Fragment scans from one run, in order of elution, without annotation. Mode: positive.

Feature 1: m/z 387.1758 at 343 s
201.123 (14), 223.134 (16), 226.892 (14), 238.868 (14), 254.874 (13), 262.921 (20), 263.844 (14), 272.882 (18), 279.157 (16), 282.836 (13), 298.851 (23), 307.033 (22), 307.668 (19), 309.045 (14), 310.914 (17), 315.131 (26), 316.133 (20), 316.851 (15), 318.882 (30), 330.091 (18), 332.863 (18), 334.141 (31), 338.898 (20), 342.140 (16), 351.151 (100), 352.161 (21), 368.889 (20), 369.166 (83), 370.123 (28), 370.158 (34), 370.887 (25), 371.064 (14), 374.799 (17), 375.671 (14), 383.779 (14), 385.257 (15)

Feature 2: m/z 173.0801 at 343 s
87.046 (27), 133.983 (100), 134.977 (24), 142.988 (19), 154.985 (19), 156.966 (16), 163.969 (22), 173.077 (56)

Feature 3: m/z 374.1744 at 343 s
101.059 (23), 129.054 (28), 195.148 (15), 227.197 (22), 237.099 (14), 251.056 (9), 268.265 (7), 269.270 (17), 277.778 (8), 279.145 (22), 280.998 (21), 291.869 (25), 296.302 (22), 305.209 (25), 308.139 (12), 311.335 (29), 313.139 (18), 315.133 (15), 316.879 (21), 333.133 (11), 336.887 (20), 337.128 (18), 341.283 (14), 342.137 (20), 351.154 (100), 351.335 (17), 352.900 (11), 354.154 (17), 357.163 (17), 358.881 (22), 362.850 (17), 363.055 (16), 369.157 (44), 370.176 (13), 371.031 (24), 372.166 (8)

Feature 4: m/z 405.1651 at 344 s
154.042 (6), 184.939 (8), 191.040 (11), 221.933 (7), 232.925 (11), 233.057 (7), 240.983 (14), 241.954 (8), 256.882 (7), 257.767 (7), 263.057 (16), 273.016 (7), 277.007 (15), 278.000 (7), 279.103 (6), 283.122 (7), 292.910 (7), 316.838 (12), 328.011 (7), 333.852 (7), 351.128 (21), 367.177 (8), 368.185 (7), 369.015 (10), 369.143 (21), 370.154 (8), 370.883 (8), 385.196 (7), 386.888 (14), 387.161 (11), 387.887 (8), 388.158 (10), 388.888 (11), 389.998 (6), 394.845 (7), 405.160 (100)

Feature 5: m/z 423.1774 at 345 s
222.976 (4), 240.985 (4), 258.996 (3), 259.995 (3), 312.383 (3), 351.131 (8), 352.136 (4), 369.140 (7), 387.148 (8), 405.163 (67), 406.162 (12), 407.160 (5), 423.173 (100)

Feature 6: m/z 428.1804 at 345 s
86.097 (11), 132.102 (10), 201.125 (12), 236.989 (10), 240.985 (14), 242.897 (13), 242.981 (14), 251.903 (14), 265.255 (13), 270.209 (10), 279.038 (16), 322.991 (12), 352.115 (10), 370.139 (10), 387.144 (14), 391.146 (10), 394.880 (12), 398.332 (11), 405.162 (100), 406.162 (21), 407.170 (30), 408.166 (20), 409.000 (18), 409.149 (25), 411.147 (10), 417.009 (11), 418.009 (10), 419.031 (14), 423.131 (11), 423.174 (98), 424.013 (16), 424.171 (10), 424.269 (11), 425.170 (22), 425.999 (16), 428.176 (55)

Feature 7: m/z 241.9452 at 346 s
162.898 (5), 165.155 (43), 172.077 (56), 172.976 (76), 182.949 (55), 195.182 (29), 195.906 (50), 202.954 (62), 238.903 (42), 239.939 (100)

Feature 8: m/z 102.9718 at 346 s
84.960 (100), 88.023 (13), 91.005 (13), 102.975 (14)

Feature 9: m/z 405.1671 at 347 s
175.157 (3), 222.975 (2), 223.926 (4), 227.977 (3), 232.939 (3), 240.987 (3), 243.153 (3), 245.040 (3), 245.981 (2), 258.998 (3), 259.995 (4), 265.029 (3), 267.022 (3), 277.003 (3), 295.015 (3), 301.060 (3), 308.912 (2), 308.985 (3), 315.056 (3), 326.928 (2), 326.993 (3), 351.128 (8), 352.874 (5), 353.820 (3), 359.214 (3), 369.143 (14), 370.149 (3), 370.883 (2), 378.896 (2), 384.190 (7), 385.140 (3), 385.192 (3), 385.840 (3), 387.150 (17), 396.149 (2), 405.162 (100)

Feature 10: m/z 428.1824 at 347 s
86.098 (8), 86.115 (7), 132.105 (15), 222.972 (10), 234.032 (13), 266.135 (10), 266.851 (8), 297.027 (7), 303.864 (9), 313.840 (7), 314.879 (7), 323.201 (7), 351.137 (6), 352.123 (6), 369.144 (11), 371.219 (7), 372.963 (8), 372.992 (6), 378.019 (8), 386.828 (8), 387.148 (14), 392.830 (6), 404.891 (8), 405.161 (71), 406.161 (32), 407.993 (13), 408.996 (7), 409.165 (9), 410.159 (7), 411.270 (6), 420.183 (7), 423.100 (9), 423.172 (100), 424.181 (17), 426.184 (19), 428.179 (90)

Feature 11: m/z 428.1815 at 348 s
165.141 (11), 222.980 (16), 240.986 (12), 272.886 (9), 277.009 (15), 284.887 (12), 286.108 (9), 293.144 (12), 295.014 (10), 307.903 (12), 311.919 (10), 326.914 (10), 329.896 (11), 333.876 (13), 338.894 (9), 349.204 (9), 351.119 (9), 359.824 (10), 368.997 (10), 369.141 (28), 370.874 (13), 373.145 (11), 387.101 (10), 387.155 (24), 391.169 (9), 395.975 (10), 405.163 (81), 406.163 (17), 409.152 (23), 410.168 (9), 418.006 (12), 423.172 (100), 424.186 (20), 426.167 (14), 426.316 (11), 428.177 (42)

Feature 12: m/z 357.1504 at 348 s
109.103 (11), 142.933 (6), 182.036 (10), 202.104 (8), 227.161 (11), 254.871 (6), 263.088 (5), 282.268 (4), 282.836 (10), 283.838 (14), 290.902 (21), 291.186 (9), 293.170 (10), 296.980 (9), 300.810 (14), 307.893 (9), 308.091 (12), 310.899 (13), 311.171 (11), 311.332 (4), 312.891 (11), 312.964 (12), 314.926 (9), 319.938 (3), 324.249 (5), 324.669 (13), 338.865 (6), 341.227 (9), 344.861 (9), 348.040 (20), 355.153 (25), 357.148 (100)

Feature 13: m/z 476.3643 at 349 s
103.076 (34), 193.780 (19), 202.118 (24), 214.180 (26), 215.130 (39), 218.135 (30), 235.127 (24), 237.115 (44), 249.177 (27), 274.208 (24), 283.892 (35), 285.189 (26), 302.909 (22), 305.217 (50), 310.354 (24), 314.845 (40), 318.228 (42), 320.239 (20), 331.158 (28), 354.202 (28), 354.875 (22), 387.152 (23), 393.164 (28), 395.828 (22), 398.002 (31), 400.652 (27), 408.970 (26), 417.844 (28), 429.824 (35), 430.348 (39), 455.145 (29), 456.264 (30), 465.950 (36), 474.200 (20), 474.337 (21), 476.365 (100)

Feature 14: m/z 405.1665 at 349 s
145.048 (5), 181.070 (5), 188.909 (7), 209.052 (5), 222.976 (10), 240.983 (5), 241.140 (5), 241.934 (4), 247.081 (4), 254.936 (4), 258.996 (5), 265.016 (5), 277.008 (11), 281.924 (5), 295.016 (9), 297.300 (8), 312.811 (3), 332.862 (4), 346.035 (5), 351.127 (7), 352.325 (5), 361.002 (5), 367.150 (6), 369.139 (25), 370.146 (5), 371.140 (3), 384.187 (4), 385.167 (5), 386.886 (3), 387.149 (21), 388.157 (6), 388.900 (6), 390.962 (5), 393.701 (4), 395.051 (4), 405.163 (100)

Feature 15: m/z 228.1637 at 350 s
116.003 (9), 161.017 (12), 191.937 (9), 197.162 (17), 198.138 (17), 209.152 (9), 210.152 (16), 219.160 (35), 219.207 (4), 225.875 (9), 228.161 (100)

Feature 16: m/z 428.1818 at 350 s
123.116 (30), 157.102 (22), 208.973 (26), 245.068 (27), 250.867 (20), 266.852 (31), 277.006 (35), 319.192 (20), 331.891 (30), 332.660 (19), 337.188 (23), 342.835 (18), 352.826 (27), 367.152 (31), 369.140 (33), 379.769 (28), 382.874 (24), 386.895 (18), 387.147 (44), 388.148 (18), 401.079 (24), 401.351 (33), 402.808 (23), 404.135 (28), 404.451 (17), 405.161 (100), 406.168 (18), 407.161 (31), 408.004 (54), 409.174 (28), 412.182 (28), 416.245 (25), 423.181 (78), 424.178 (32), 426.231 (26), 428.182 (64)

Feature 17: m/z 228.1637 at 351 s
127.080 (23), 162.990 (15), 176.025 (24), 189.128 (22), 200.948 (24), 219.157 (41), 219.247 (22), 228.161 (100)

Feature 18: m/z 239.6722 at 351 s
158.015 (12), 168.002 (9), 185.088 (16), 191.059 (8), 194.907 (28), 200.940 (15), 204.012 (11), 208.014 (10), 208.115 (16), 208.161 (18), 212.912 (11), 214.926 (11), 218.899 (9), 219.158 (57), 220.082 (9), 222.032 (16), 222.912 (11), 228.160 (100), 228.248 (11), 228.797 (11), 237.165 (60), 237.190 (23)

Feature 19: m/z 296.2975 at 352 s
127.071 (19), 131.148 (4), 198.968 (11), 223.056 (16), 224.897 (21), 225.134 (13), 231.924 (12), 234.901 (8), 248.938 (9), 254.283 (13), 266.943 (12), 275.263 (13), 275.916 (13), 276.277 (12), 296.295 (100)

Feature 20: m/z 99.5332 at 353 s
79.018 (84), 80.011 (16), 88.024 (100), 88.069 (20), 97.027 (21)

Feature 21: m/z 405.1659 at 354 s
98.104 (7), 198.076 (13), 219.015 (5), 223.936 (6), 232.936 (14), 245.232 (7), 249.069 (6), 255.006 (5), 255.971 (10), 260.003 (9), 277.000 (6), 295.005 (8), 296.020 (9), 302.378 (10), 307.343 (7), 316.856 (8), 319.916 (11), 334.058 (6), 350.176 (6), 351.129 (49), 365.079 (6), 368.880 (7), 369.144 (11), 370.143 (14), 372.866 (11), 386.887 (10), 387.150 (31), 387.440 (6), 388.147 (12), 388.395 (10), 389.141 (5), 391.988 (8), 393.714 (6), 397.143 (6), 397.995 (8), 405.165 (100)

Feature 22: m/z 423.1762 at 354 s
121.071 (9), 126.133 (8), 198.968 (8), 204.984 (7), 220.931 (5), 240.979 (6), 241.005 (6), 252.158 (6), 277.180 (7), 285.092 (6), 307.264 (6), 309.822 (8), 312.033 (6), 348.997 (8), 351.130 (14), 351.157 (8), 357.160 (7), 365.194 (6), 368.840 (7), 368.883 (8), 369.378 (6), 370.150 (10), 372.933 (5), 380.711 (9), 387.146 (22), 393.360 (6), 398.272 (6), 400.215 (5), 405.161 (100), 405.361 (7), 406.172 (23), 407.157 (8), 415.020 (8), 416.188 (6), 421.351 (9), 423.177 (59)

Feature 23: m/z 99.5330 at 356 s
79.018 (42), 79.043 (22), 88.024 (100), 89.030 (15), 91.025 (18), 97.028 (54)

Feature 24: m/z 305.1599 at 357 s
185.133 (9), 255.086 (6), 299.895 (12), 300.916 (8), 305.158 (100)

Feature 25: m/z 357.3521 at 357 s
134.053 (13), 209.052 (11), 211.066 (8), 240.219 (8), 244.119 (16), 244.899 (14), 245.157 (14), 251.910 (6), 252.066 (16), 253.923 (13), 260.908 (8), 269.242 (10), 280.927 (19), 282.856 (15), 296.294 (100), 296.792 (4), 297.265 (8), 297.295 (15), 308.903 (8), 310.912 (9), 314.131 (12), 328.168 (12), 339.174 (12), 355.380 (6)

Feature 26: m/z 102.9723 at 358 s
81.518 (19), 84.959 (100), 102.970 (32)

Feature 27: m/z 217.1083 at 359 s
179.002 (9), 197.987 (7), 198.020 (6), 217.105 (100)

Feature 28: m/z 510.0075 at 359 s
170.106 (13), 183.035 (20), 220.875 (14), 272.887 (20), 290.884 (14), 297.021 (18), 320.657 (19), 348.980 (14), 369.379 (12), 372.248 (19), 413.017 (22), 416.783 (15), 423.888 (15), 433.949 (24), 449.092 (18), 449.293 (12), 453.802 (12), 453.949 (16), 454.803 (11), 459.948 (9), 463.240 (21), 463.304 (17), 463.717 (18), 464.333 (18), 469.006 (13), 480.326 (20), 480.496 (14), 482.303 (10), 498.497 (18), 507.115 (10), 507.501 (100), 507.997 (22)

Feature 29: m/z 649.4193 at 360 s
209.103 (10), 221.138 (13), 285.115 (8), 290.156 (12), 301.162 (11), 304.883 (8), 345.194 (8), 349.885 (10), 353.132 (8), 360.836 (9), 436.256 (18), 437.302 (8), 439.161 (12), 444.298 (11), 449.734 (9), 459.321 (10), 470.400 (11), 475.323 (11), 488.492 (12), 489.306 (16), 504.229 (11), 520.750 (8), 528.292 (14), 545.797 (10), 549.342 (8), 559.267 (10), 584.028 (11), 586.773 (9), 591.735 (14), 619.952 (14), 631.566 (12), 633.311 (14), 642.696 (9), 644.763 (8), 646.891 (10), 649.414 (100)

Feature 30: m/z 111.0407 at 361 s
81.521 (40), 90.526 (100), 97.027 (8), 98.518 (14), 99.278 (4), 99.532 (45), 108.508 (17), 108.537 (31)

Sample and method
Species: Homo sapiens
MS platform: maXis
Material: facial skin swab
Extract: ethanol-water 1:1
Method: C18 reverse phase, ESI positive, maXis
Clinical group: healthy
Dataset: Shiseido skin samples
